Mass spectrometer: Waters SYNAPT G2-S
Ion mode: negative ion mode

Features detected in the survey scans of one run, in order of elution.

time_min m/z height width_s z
7.09 183.139 8.5e2 17 -
7.09 449.221 7.4e2 20 -
7.09 307.154 4.1e2 36 -
7.09 343.916 3.8e2 49 -
7.15 443.228 1.9e3 17 -
7.15 313.110 1.6e3 17 -
7.15 178.966 9.4e2 15 -
7.15 281.103 6.2e2 17 -
7.15 353.197 4.5e2 29 -
7.15 371.172 4.4e2 37 -
7.23 334.126 1.3e3 12 -
7.23 302.143 1.1e3 24 -
7.23 337.166 1.0e3 25 -
7.23 431.169 9.7e2 36 -
7.23 297.040 6.7e2 37 -
7.23 307.194 6.2e2 45 -
7.23 415.229 5.3e2 24 -
7.23 323.186 4.0e2 37 -
7.23 215.002 4.0e2 72 -
7.23 270.051 3.7e2 17 -
7.29 174.956 2.1e3 93 -
7.29 263.128 1.9e3 17 -
7.29 238.051 1.1e3 33 -
7.29 209.154 1.0e3 25 -
7.29 292.154 9.2e2 20 -
7.29 248.900 8.8e2 54 -
7.29 321.131 7.7e2 25 -
7.29 146.961 5.6e2 65 -
7.29 396.848 3.2e2 20 -
7.35 369.191 1.3e3 15 -
7.35 305.139 8.5e2 37 -
7.35 322.905 6.7e2 65 -
7.35 531.063 5.5e2 50 -
7.43 361.165 2.0e3 20 -
7.43 358.133 1.9e3 17 -
7.43 279.161 9.9e2 20 -
7.43 370.169 8.1e2 42 -
7.43 233.119 7.6e2 35 -
7.43 296.095 7.0e2 17 -
7.43 265.109 5.1e2 28 -
7.48 379.012 1.0e3 17 -
7.48 337.205 8.0e2 35 -
7.48 311.133 4.8e2 20 -
7.48 631.185 4.6e2 45 -
7.48 280.841 4.0e2 57 -
7.48 483.219 3.3e2 32 -
7.48 411.977 3.0e2 57 -
7.48 283.987 2.5e2 42 -
7.56 293.178 1.6e3 21 -
7.56 351.018 1.1e3 20 -
7.56 386.164 1.1e3 25 -
7.56 277.110 1.0e3 37 -
7.56 338.061 6.7e2 17 -
7.56 379.214 5.8e2 21 -
7.56 273.077 4.5e2 109 -
7.56 160.018 4.3e2 53 -
7.56 156.892 2.7e2 37 -
7.62 435.206 1.8e3 20 -
7.62 305.142 1.6e3 17 -
7.62 303.125 1.5e3 24 -
7.62 571.288 7.4e2 49 -
7.62 283.138 6.7e2 49 -
7.62 344.130 3.5e2 21 -
7.62 234.081 2.1e2 20 -
7.70 377.197 1.6e3 25 -
7.70 437.221 1.3e3 37 1
7.70 383.207 1.3e3 24 -
7.70 551.048 9.6e2 146 -
7.70 461.219 6.9e2 15 -
7.70 410.125 5.8e2 37 -
7.70 263.132 3.2e2 25 -
7.70 200.881 3.0e2 25 -
7.70 188.988 2.5e2 40 -
7.70 188.926 2.2e2 33 -
7.76 339.200 1.9e3 77 1
7.76 309.208 6.9e2 32 -
7.76 372.185 6.6e2 24 -
7.76 313.148 6.3e2 17 -
7.76 273.074 4.6e2 35 -
7.76 324.093 2.2e2 37 -
7.82 275.059 2.1e3 15 -
7.82 375.181 6.5e2 25 -
7.82 555.045 5.9e2 146 -
7.82 199.007 4.0e2 110 -
7.82 526.246 3.8e2 20 -
7.82 247.134 3.6e2 37 -
7.82 573.030 3.4e2 48 -
7.82 146.924 2.6e2 102 -
7.90 367.214 1.4e3 17 -
7.90 445.224 8.7e2 20 -
7.90 216.854 4.3e2 53 -
7.90 438.269 3.5e2 93 -
7.96 333.135 2.0e3 24 -
7.96 309.153 1.0e3 40 1
7.96 476.279 9.6e2 25 -
7.96 311.223 9.3e2 25 -
7.96 724.263 7.0e2 28 -
7.96 379.212 6.8e2 48 -
7.96 349.202 4.9e2 13 -
7.96 319.155 4.8e2 17 -
